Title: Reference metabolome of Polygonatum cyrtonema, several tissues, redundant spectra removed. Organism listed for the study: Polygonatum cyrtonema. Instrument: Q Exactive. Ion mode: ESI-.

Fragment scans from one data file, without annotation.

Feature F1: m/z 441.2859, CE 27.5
n, MZ, norm. int.
1, 59.0124, 4
2, 71.0126, 4
3, 101.0234, 7
4, 163.0600, 9
5, 181.0710, 4
6, 277.2171, 100
7, 278.2208, 12
8, 279.2235, 2

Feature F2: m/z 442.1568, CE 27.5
n, MZ, norm. int.
1, 57.0332, 27
2, 59.0125, 31
3, 61.9870, 100
4, 71.0124, 6
5, 99.0440, 28
6, 101.0234, 9
7, 113.0233, 3
8, 125.0230, 10
9, 131.0816, 3
10, 136.0394, 3
11, 161.0444, 3
12, 235.1181, 6
13, 299.1125, 4
14, 379.1616, 9

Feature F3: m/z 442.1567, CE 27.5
n, MZ, norm. int.
1, 57.0332, 17
2, 59.0125, 20
3, 61.9870, 100
4, 71.0127, 5
5, 85.0283, 3
6, 89.0232, 4
7, 99.0440, 21
8, 101.0233, 10
9, 125.0233, 6
10, 130.0868, 3
11, 135.0441, 4
12, 235.1183, 5
13, 379.1612, 12
14, 408.2150, 3

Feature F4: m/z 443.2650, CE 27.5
n, MZ, norm. int.
1, 55.9344, 2
2, 59.0125, 100
3, 61.9870, 38
4, 71.0126, 3
5, 87.0582, 2
6, 91.0386, 7
7, 211.9839, 2
8, 309.2075, 21
9, 310.2110, 2

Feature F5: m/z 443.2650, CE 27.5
n, MZ, norm. int.
1, 59.0125, 100
2, 61.9871, 2
3, 91.0388, 7
4, 291.1973, 5
5, 309.2073, 18
6, 310.2119, 2

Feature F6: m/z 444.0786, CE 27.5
n, MZ, norm. int.
1, 59.0125, 10
2, 67.0178, 5
3, 72.9917, 17
4, 85.0282, 15
5, 111.0077, 100
6, 121.0285, 11
7, 129.0184, 10
8, 151.0393, 6
9, 154.9977, 11
10, 163.0392, 9
11, 173.0085, 39
12, 190.0512, 6
13, 191.0195, 11
14, 270.0619, 12

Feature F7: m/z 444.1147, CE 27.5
n, MZ, norm. int.
1, 57.0332, 9
2, 59.0125, 3
3, 99.0439, 8
4, 101.0233, 2
5, 108.0206, 9
6, 125.0233, 9
7, 138.0187, 100
8, 139.0222, 3

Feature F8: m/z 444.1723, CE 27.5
n, MZ, norm. int.
1, 59.0126, 5
2, 61.9870, 100
3, 89.0232, 3

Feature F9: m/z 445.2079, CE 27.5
n, MZ, norm. int.
1, 59.0125, 13
2, 61.9871, 5
3, 71.0125, 8
4, 73.0282, 54
5, 87.0439, 5
6, 113.0233, 5
7, 165.1277, 9
8, 209.1178, 19
9, 221.1547, 5
10, 239.1649, 5
11, 283.1549, 100
12, 284.1583, 9
13, 325.1654, 8
14, 445.2038, 5

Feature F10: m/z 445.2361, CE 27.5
n, MZ, norm. int.
1, 78.9578, 17
2, 110.9842, 13
3, 167.0106, 15
4, 185.0213, 4
5, 277.2172, 100
6, 278.2208, 11
7, 445.2360, 17

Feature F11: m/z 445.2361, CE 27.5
n, MZ, norm. int.
1, 78.9578, 7
2, 110.9842, 5
3, 167.0108, 3
4, 185.0211, 4
5, 277.2172, 100
6, 278.2208, 12
7, 445.2363, 7

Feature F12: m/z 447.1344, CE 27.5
n, MZ, norm. int.
1, 59.0124, 1
2, 62.9627, 2
3, 78.9578, 40
4, 96.9683, 3
5, 149.0000, 21
6, 158.9247, 2
7, 179.0107, 2
8, 205.1587, 1
9, 417.1241, 1
10, 431.1040, 2
11, 447.1343, 100

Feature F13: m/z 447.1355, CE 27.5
n, MZ, norm. int.
1, 72.9919, 3
2, 75.0074, 2
3, 105.0182, 100

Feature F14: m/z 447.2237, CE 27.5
n, MZ, norm. int.
1, 59.0125, 100
2, 71.0125, 7
3, 85.0283, 3
4, 89.0232, 5
5, 101.0231, 5
6, 113.0233, 3
7, 119.0341, 2
8, 161.0447, 5
9, 284.0328, 6
10, 387.2026, 6

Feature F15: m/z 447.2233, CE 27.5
n, MZ, norm. int.
1, 59.0125, 100
2, 71.0126, 13
3, 72.9917, 4
4, 85.0280, 5
5, 89.0232, 17
6, 101.0234, 8
7, 111.0077, 16
8, 113.0233, 6
9, 119.0338, 7
10, 154.9973, 3
11, 161.0444, 5
12, 173.0082, 7
13, 179.0557, 9
14, 387.2007, 4

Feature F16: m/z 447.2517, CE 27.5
n, MZ, norm. int.
1, 78.9578, 17
2, 110.9842, 10
3, 167.0105, 14
4, 185.0211, 3
5, 279.2328, 100
6, 280.2364, 12
7, 447.2519, 17

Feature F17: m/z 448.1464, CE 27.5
n, MZ, norm. int.
1, 57.0332, 5
2, 59.0125, 47
3, 61.9870, 100
4, 71.0126, 6
5, 89.0232, 5
6, 99.0440, 6
7, 101.0233, 6
8, 113.0237, 3
9, 119.0340, 3
10, 125.0236, 3
11, 161.0450, 2
12, 389.2180, 6

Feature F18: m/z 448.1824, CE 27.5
n, MZ, norm. int.
1, 59.0125, 5
2, 61.9871, 100
3, 125.0234, 3
4, 259.0610, 2
5, 269.0455, 2

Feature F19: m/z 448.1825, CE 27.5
n, MZ, norm. int.
1, 59.0125, 3
2, 61.9871, 100

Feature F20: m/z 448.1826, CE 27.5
n, MZ, norm. int.
1, 59.0125, 23
2, 60.0158, 2
3, 61.9870, 100
4, 71.0126, 5
5, 89.0233, 3
6, 101.0232, 3
7, 161.0447, 4

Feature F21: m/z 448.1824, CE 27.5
n, MZ, norm. int.
1, 59.0125, 10
2, 61.9870, 100
3, 71.0125, 4
4, 74.0235, 4
5, 89.0233, 3
6, 389.2188, 2

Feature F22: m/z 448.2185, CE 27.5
n, MZ, norm. int.
1, 59.0125, 10
2, 61.9870, 100

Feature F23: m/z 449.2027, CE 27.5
n, MZ, norm. int.
1, 59.0125, 100
2, 71.0126, 56
3, 81.0332, 11
4, 85.0282, 13
5, 89.0232, 62
6, 99.0441, 14
7, 101.0233, 40
8, 107.0853, 10
9, 111.0073, 8
10, 113.0235, 24
11, 119.0339, 37
12, 179.0554, 12
13, 287.1500, 9
14, 449.2028, 74

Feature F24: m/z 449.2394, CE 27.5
n, MZ, norm. int.
1, 59.0125, 100
2, 71.0126, 69
3, 85.0283, 26
4, 89.0232, 49
5, 101.0233, 34
6, 113.0232, 48
7, 119.0340, 17
8, 195.1384, 42
9, 213.1493, 16
10, 237.1490, 9
11, 357.1920, 88
12, 358.1954, 10
13, 375.2026, 71
14, 376.2061, 10

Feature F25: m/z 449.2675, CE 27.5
n, MZ, norm. int.
1, 78.9577, 6
2, 110.9842, 4
3, 167.0108, 3
4, 185.0212, 3
5, 281.2485, 100
6, 282.2520, 13
7, 449.2675, 7

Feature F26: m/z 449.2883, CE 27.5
n, MZ, norm. int.
1, 59.0125, 4
2, 96.9589, 4
3, 183.1383, 17
4, 195.1385, 15
5, 213.1490, 100
6, 214.1524, 7
7, 235.1312, 3
8, 267.1213, 2
9, 279.1217, 2
10, 449.2875, 22

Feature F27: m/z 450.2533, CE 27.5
n, MZ, norm. int.
1, 57.0333, 13
2, 59.0125, 25
3, 71.0127, 8
4, 99.0440, 9
5, 181.1226, 31
6, 215.1104, 38
7, 293.2120, 15
8, 311.2227, 29
9, 327.1983, 12
10, 329.2328, 17
11, 345.2104, 59
12, 363.2210, 100
13, 364.2252, 8
14, 450.2528, 81

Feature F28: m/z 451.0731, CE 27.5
n, MZ, norm. int.
1, 59.0125, 10
2, 72.9918, 20
3, 83.0127, 5
4, 99.0439, 5
5, 99.9247, 23
6, 111.0077, 37
7, 115.9197, 16
8, 116.9275, 100
9, 117.9278, 7
10, 121.0285, 10
11, 154.9979, 7
12, 173.0083, 9
13, 205.0349, 14
14, 263.0675, 10

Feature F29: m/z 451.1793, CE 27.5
n, MZ, norm. int.
1, 71.0125, 9
2, 99.9246, 29
3, 100.9248, 2
4, 100.9325, 4
5, 115.9196, 100
6, 116.9274, 67
7, 117.9279, 5
8, 172.9540, 38
9, 173.9545, 3
10, 255.2334, 2
11, 451.1801, 4

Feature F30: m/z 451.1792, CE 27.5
n, MZ, norm. int.
1, 99.9247, 6
2, 100.9322, 2
3, 115.9196, 100
4, 116.9197, 6
5, 116.9276, 7
6, 172.9541, 6
7, 281.2392, 3
8, 282.2431, 2
9, 451.1808, 2
